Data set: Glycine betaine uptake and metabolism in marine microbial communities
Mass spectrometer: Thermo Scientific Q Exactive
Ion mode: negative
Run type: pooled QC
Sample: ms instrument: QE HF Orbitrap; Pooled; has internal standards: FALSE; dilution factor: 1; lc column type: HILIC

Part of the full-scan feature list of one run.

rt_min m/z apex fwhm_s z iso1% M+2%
19.65 121.040 2.9e5 7 - - -
19.65 177.077 2.7e5 6 - - -
19.65 152.046 2.6e5 25 - - -
19.65 190.073 2.4e5 6 - - -
19.65 93.008 2.4e5 18 - - -
19.65 133.040 2.4e5 8 - - -
19.65 164.046 2.2e5 17 - - -
19.65 146.035 2.1e5 15 - - -
19.65 173.083 2.1e5 17 - - -
19.65 150.030 2.0e5 7 - - -
19.65 139.050 2.0e5 12 - - -
19.65 116.024 2.0e5 17 - - -
19.65 172.062 2.0e5 8 - - -
19.65 216.089 1.6e5 17 - - -
19.65 110.043 1.2e5 11 - - -
19.67 130.040 6.0e5 8 - - -
19.67 131.035 5.7e5 9 - - -
19.67 118.040 5.4e5 8 - - -
19.67 123.055 4.3e5 5 - - -
19.67 157.051 3.7e5 13 - - -
19.67 213.089 1.6e5 9 - - -
19.67 144.056 1.5e5 23 - - -
19.67 87.019 1.2e5 18 - - -
19.67 191.057 1.2e5 9 - - -
19.67 108.039 1.2e5 14 - - -
19.68 245.914 1.7e5 10 - - -
19.68 80.916 1.4e5 23 - - -
19.68 165.019 1.2e5 6 - - -
19.71 105.935 1.4e5 12 - - -
19.73 132.983 5.8e5 148 - - -
19.73 129.091 1.7e5 25 - - -
19.73 274.909 1.3e5 12 - - -
19.76 61.002 3.8e5 9 - - -
19.76 61.004 2.6e5 9 - - -
19.76 63.999 1.9e5 15 - - -
19.78 61.017 2.9e5 11 - - -
19.78 236.915 1.0e5 10 - - -
19.79 244.903 2.0e5 14 - - -
19.79 222.930 1.7e5 71 - - -
19.81 171.138 1.4e5 38 - - -
19.82 246.930 1.8e5 38 - - -
19.82 283.880 1.4e5 8 - - -
19.84 61.036 3.1e5 13 - - -
19.84 315.884 1.1e5 12 - - -
19.87 245.914 1.3e5 8 - - -
19.87 112.985 1.2e5 9 - - -
19.90 256.891 1.1e5 12 - - -
19.92 248.922 1.3e5 10 - - -
19.93 232.924 1.6e5 14 - - -
19.95 203.928 1.3e5 7 - - -
19.95 138.019 1.1e5 29 - - -
20.01 171.067 4.7e5 21 - - -
20.01 173.046 3.1e5 5 - - -
20.01 172.062 3.1e5 12 - - -
20.01 146.035 2.7e5 16 - - -
20.01 133.040 1.6e5 18 - - -
20.07 158.007 4.4e5 93 - - -
20.07 96.969 3.4e5 11 - - -
20.07 253.903 2.6e5 54 - - -
20.09 107.024 6.3e5 7 - - -
20.09 108.019 6.1e5 5 - - -
20.09 150.066 5.2e5 15 - - -
20.09 82.040 5.1e5 7 - - -
20.09 110.035 4.4e5 6 - - -
20.09 111.055 4.2e5 6 - - -
20.09 93.008 4.2e5 8 - - -
20.09 125.035 4.0e5 7 - - -
20.09 133.051 4.0e5 10 - - -
20.09 99.019 4.0e5 5 - - -
20.09 177.078 3.8e5 6 - - -
20.09 111.019 3.7e5 6 - - -
20.09 149.046 3.6e5 8 - - -
20.09 166.061 3.0e5 9 - - -
20.09 113.035 2.8e5 9 - - -
20.09 161.046 2.7e5 9 - - -
20.09 164.046 2.6e5 24 - - -
20.09 202.073 2.5e5 10 - - -
20.09 152.046 2.4e5 9 - - -
20.09 198.078 2.3e5 5 - - -
20.09 190.073 2.2e5 42 - - -
20.09 216.089 2.1e5 20 - - -
20.09 173.083 2.1e5 14 - - -
20.09 140.046 2.0e5 20 - - -
20.09 134.071 1.9e5 11 - - -
20.09 135.055 1.8e5 7 - - -
20.09 100.003 1.7e5 19 - - -
20.09 178.062 1.7e5 9 - - -
20.09 100.039 1.6e5 21 - - -
20.09 193.072 1.6e5 4 - - -
20.09 87.019 1.5e5 18 - - -
20.09 151.050 1.5e5 9 - - -
20.09 108.056 1.4e5 7 - - -
20.09 184.062 1.1e5 6 - - -
20.10 120.056 6.4e5 8 - - -
20.10 105.045 5.6e5 8 - - -
20.10 175.062 4.8e5 8 - - -
20.10 157.051 4.4e5 8 - - -
20.10 159.067 3.8e5 8 - - -
20.10 189.078 3.6e5 11 - - -
20.10 160.051 2.7e5 14 - - -
20.10 144.056 2.7e5 9 - - -
20.10 187.062 2.5e5 8 - - -
20.10 150.030 1.9e5 14 - - -
20.10 201.078 1.6e5 6 - - -
20.10 210.078 1.5e5 9 - - -
20.10 72.992 1.1e5 10 - - -
20.12 122.035 6.6e5 8 - - -
20.12 60.957 2.8e5 10 - - -
20.12 228.089 1.6e5 12 - - -
20.12 191.057 1.5e5 8 - - -
20.12 203.928 1.3e5 7 - - -
20.12 72.008 1.3e5 8 - - -
20.14 119.024 2.6e5 20 - - -
20.14 116.024 2.4e5 21 - - -
20.14 60.967 2.3e5 12 - - -
20.15 91.021 2.0e5 33 - - -
20.18 123.901 1.2e5 17 - - -
20.21 232.924 1.4e5 5 - - -
20.21 256.947 1.2e5 28 - - -
20.21 129.091 9.7e4 4 - - -
20.26 244.904 2.0e5 20 - - -
20.26 88.003 1.7e5 37 - - -
20.29 184.062 1.4e5 5 - - -
20.29 112.998 1.3e5 10 - - -
20.29 85.028 1.2e5 11 - - -
20.31 98.966 1.5e5 35 - - -
20.32 117.018 1.5e5 39 - - -
20.32 138.030 1.2e5 6 - - -
20.35 165.019 1.4e5 22 - - -
20.37 60.967 3.2e5 22 - - -
20.37 63.999 1.6e5 14 - - -
20.37 60.973 1.5e5 11 - - -
20.37 112.985 1.3e5 25 - - -
20.39 61.010 1.7e5 16 - - -
20.39 129.091 9.7e4 10 - - -
20.40 227.980 2.2e5 7 - - -
20.40 257.922 9.2e4 14 - - -
20.42 87.019 1.3e5 13 - - -
20.43 108.019 5.6e5 5 - - -
20.43 131.035 5.4e5 7 - - -
20.43 110.035 5.4e5 4 - - -
20.43 111.019 3.2e5 3 - - -
20.43 161.046 2.7e5 6 - - -
20.43 166.062 2.7e5 20 - - -
20.43 198.078 2.5e5 35 - - -
20.43 96.008 2.4e5 50 - - -
20.43 187.062 2.4e5 9 - - -
20.43 178.062 2.3e5 19 - - -
20.43 84.019 2.3e5 10 - - -
20.43 116.024 2.0e5 12 - - -
20.43 172.062 1.9e5 14 - - -
20.45 160.051 2.3e5 25 - - -
20.45 133.040 2.2e5 32 - - -
20.45 173.082 1.7e5 24 - - -
20.45 213.089 1.3e5 6 - - -
20.48 286.889 2.0e5 22 - - -
20.48 98.966 1.5e5 12 - - -
20.48 236.915 1.3e5 9 - - -
20.48 211.917 1.1e5 9 - - -
20.49 141.000 8.0e4 11 - - -
20.51 61.999 2.3e5 9 - - -
20.51 214.933 1.5e5 26 - - -
20.51 346.877 1.5e5 16 - - -
20.51 314.881 1.5e5 8 - - -
20.51 248.922 1.3e5 13 - - -
20.53 110.043 1.2e5 9 - - -
20.53 222.929 1.0e5 9 - - -
20.54 60.957 3.3e5 42 - - -
20.54 265.910 2.8e5 9 - - -
20.54 203.928 1.6e5 10 - - -
20.56 266.909 1.4e5 8 - - -
20.56 157.012 1.1e5 20 - - -
20.57 114.019 2.3e5 27 - - -
20.57 84.019 2.2e5 18 - - -
20.57 123.019 2.2e5 15 - - -
20.57 123.901 1.9e5 46 - - -
20.57 119.060 1.6e5 12 - - -
20.57 120.019 1.6e5 12 - - -
20.57 193.073 1.2e5 13 - - -
20.59 60.978 2.4e5 54 - - -
20.59 60.974 2.1e5 12 - - -
20.59 72.008 1.6e5 8 - - -
20.59 171.138 8.5e4 7 - - -
20.60 96.056 1.4e5 7 - - -
20.62 138.019 1.4e5 24 - - -
20.65 159.067 4.7e5 13 - - -
20.65 147.067 4.5e5 6 - - -
20.65 90.009 4.5e5 12 - - -
20.65 119.024 3.2e5 12 - - -
20.65 202.073 3.1e5 28 - - -
20.65 140.046 3.0e5 8 - - -
20.65 125.035 3.0e5 19 - - -
20.65 135.055 2.3e5 13 - - -
20.65 210.078 2.1e5 7 - - -
20.65 227.980 2.0e5 5 - - -
20.65 172.062 1.9e5 11 - - -
20.65 150.030 1.9e5 19 - - -
20.65 244.904 1.8e5 12 - - -
20.65 200.094 1.7e5 8 - - -
20.65 185.083 1.5e5 8 - - -
20.65 110.043 1.5e5 8 - - -
20.65 183.067 1.3e5 9 - - -
20.65 112.039 1.2e5 8 - - -
20.65 165.078 1.2e5 11 - - -
20.65 322.919 9.0e4 8 - - -
20.65 133.059 9.0e4 8 - - -
20.67 187.062 2.7e5 14 - - -
20.67 146.035 2.3e5 20 - - -
20.67 184.062 1.5e5 8 - - -
20.67 108.039 1.2e5 10 - - -
20.68 228.089 1.1e5 8 - - -
20.68 205.073 1.1e5 10 - - -
20.70 60.947 4.3e5 44 - - -
20.70 236.915 1.4e5 8 - - -
20.71 175.062 5.2e5 14 - - -
20.71 149.046 4.4e5 6 - - -
20.71 65.997 4.0e5 15 - - -
20.71 164.046 2.3e5 21 - - -
20.71 146.071 2.2e5 15 - - -
20.71 134.071 1.9e5 10 - - -
20.71 201.078 1.7e5 12 - - -
20.73 75.993 4.4e5 29 - - -
20.73 61.004 2.9e5 18 - - -
20.73 98.966 1.2e5 7 - - -
20.73 129.091 1.2e5 7 - - -
20.73 165.019 1.1e5 8 - - -
20.75 61.009 2.1e5 8 - - -
20.75 304.921 1.4e5 18 - - -
20.76 60.975 1.6e5 8 - - -
20.79 72.008 1.3e5 15 - - -
20.81 61.017 4.5e5 5 - - -
20.81 105.935 1.4e5 23 - - -
20.81 223.925 1.3e5 12 - - -
20.82 60.967 4.6e5 11 - - -
20.82 150.030 1.2e5 8 - - -
20.82 100.003 8.8e4 13 - - -
20.84 127.050 7.5e4 8 - - -
20.85 171.067 4.7e5 8 - - -
20.85 60.957 3.1e5 10 - - -
20.85 256.911 2.3e5 31 - - -
20.85 119.024 2.2e5 27 - - -
20.87 339.871 1.2e5 8 - - -
20.87 310.904 1.1e5 18 - - -
20.90 248.922 1.8e5 28 - - -
20.92 244.904 1.9e5 6 - - -
20.95 61.027 2.9e5 23 - - -
20.95 297.886 1.0e5 12 - - -
21.00 227.976 2.1e5 12 - - -
21.01 289.897 2.7e5 16 - - -
21.01 342.879 1.3e5 15 - - -
21.03 328.879 1.8e5 35 - - -
21.03 88.003 1.4e5 16 - - -
21.03 138.019 1.3e5 7 - - -
21.04 172.062 1.9e5 11 - - -
21.04 362.875 1.1e5 10 - - -
21.09 125.035 4.7e5 7 - - -
21.09 216.089 2.3e5 16 - - -
21.09 94.029 2.2e5 21 - - -
21.09 96.056 2.0e5 11 - - -
21.09 120.019 1.9e5 14 - - -
21.09 205.073 1.7e5 16 - - -
21.09 158.047 1.4e5 12 - - -
21.09 108.055 1.4e5 12 - - -
21.09 72.992 1.4e5 13 - - -
21.09 98.966 1.2e5 20 - - -
21.10 94.992 5.6e5 89 - - -
21.10 61.010 1.5e5 25 - - -
21.12 227.980 1.8e5 28 - - -
21.12 184.062 1.8e5 15 - - -
21.12 201.078 1.8e5 12 - - -
21.14 118.040 5.6e5 12 - - -
21.14 121.040 3.7e5 12 - - -
21.14 94.003 2.4e5 16 - - -
21.14 190.073 2.4e5 18 - - -
21.14 160.051 2.3e5 36 - - -
21.14 67.029 2.0e5 15 - - -
21.14 135.055 1.9e5 8 - - -
21.14 133.040 1.9e5 25 - - -
21.14 116.024 1.9e5 17 - - -
21.14 147.030 1.5e5 8 - - -
21.14 127.050 1.5e5 11 - - -
21.14 94.963 9.7e4 7 - - -
21.15 94.979 5.0e5 99 - - -
21.15 247.912 2.9e5 25 - - -
21.15 334.897 2.3e5 26 - - -
21.15 129.091 1.5e5 29 - - -
21.15 117.019 1.5e5 11 - - -
21.15 309.893 1.1e5 6 - - -
21.17 61.036 2.9e5 37 - - -
21.17 353.877 2.5e5 31 - - -
21.17 87.044 2.1e5 11 - - -
21.17 143.107 2.0e5 56 - - -
21.17 239.923 1.9e5 40 - - -
21.17 395.861 1.6e5 18 - - -
21.18 300.894 2.6e5 21 - - -
21.18 161.046 2.4e5 24 - - -
21.18 325.892 1.6e5 5 - - -
21.18 215.074 1.6e5 38 - - -
21.18 179.057 1.5e5 9 - - -
21.20 191.057 1.7e5 16 - - -
21.21 312.902 3.2e5 23 - - -
21.21 112.985 1.1e5 14 - - -
21.25 186.078 3.4e5 16 - - -
21.25 139.050 2.4e5 20 - - -
21.25 400.868 2.2e5 20 - - -
21.25 418.866 1.8e5 27 - - -
21.25 352.894 1.8e5 27 - - -
21.25 123.019 1.6e5 15 - - -
21.25 165.077 1.6e5 12 - - -
21.25 84.019 1.4e5 11 - - -
21.26 246.930 3.6e5 42 - - -
21.26 127.050 1.8e5 9 - - -
21.26 184.967 1.2e5 7 - - -
21.28 122.967 5.4e5 25 - - -
21.28 292.906 2.6e5 18 - - -
21.28 280.898 2.4e5 13 - - -
21.28 303.903 2.1e5 23 - - -
21.28 345.888 1.8e5 14 - - -
21.29 156.942 5.1e5 49 - - -
21.29 180.957 4.7e5 58 - - -
21.29 342.879 1.7e5 20 - - -
21.29 378.874 1.3e5 19 - - -
21.31 294.904 2.8e5 14 - - -
21.31 112.998 1.4e5 21 - - -
21.32 140.965 5.4e5 54 - - -
21.32 304.921 1.1e5 9 - - -
21.34 228.932 4.3e5 28 - - -
21.34 259.920 2.3e5 32 - - -
21.34 227.916 1.4e5 30 - - -
21.34 448.844 1.3e5 11 - - -
21.36 398.870 1.4e5 11 - - -
21.36 165.019 9.7e4 11 - - -
21.37 337.907 1.9e5 21 - - -
21.37 286.923 1.8e5 34 - - -
21.37 117.018 1.6e5 7 - - -
21.37 365.884 1.6e5 27 - - -
21.39 333.881 2.3e5 36 - - -
21.39 173.083 1.5e5 24 - - -
21.39 439.845 1.5e5 15 - - -
21.39 362.876 1.4e5 6 - - -
21.39 198.078 1.4e5 11 - - -
21.40 61.027 3.0e5 9 - - -
21.40 394.851 2.2e5 28 - - -
21.40 336.889 1.8e5 19 - - -
21.42 80.011 6.2e5 32 - - -
21.42 98.966 1.6e5 11 - - -
21.42 184.967 1.2e5 9 - - -
21.43 60.967 2.8e5 11 - - -
21.45 262.908 2.1e5 41 - - -
21.45 283.907 1.8e5 15 - - -
21.46 162.959 5.4e5 27 - - -
21.46 256.911 1.6e5 11 - - -
21.46 133.059 1.1e5 8 - - -
21.48 289.898 1.5e5 14 - - -
21.48 107.037 1.2e5 10 - - -
21.50 238.949 1.4e5 14 - - -
21.50 173.083 1.4e5 6 - - -
21.53 189.078 6.7e5 5 - - -
21.53 157.051 6.1e5 5 - - -
21.53 85.040 5.8e5 4 - - -
21.53 159.067 5.3e5 5 - - -
21.53 232.084 5.3e5 7 - - -
21.53 201.078 3.7e5 5 - - -
21.53 165.078 3.2e5 9 - - -
21.53 135.067 3.0e5 5 - - -
21.53 199.062 2.9e5 4 - - -
21.54 108.056 5.4e5 4 - - -
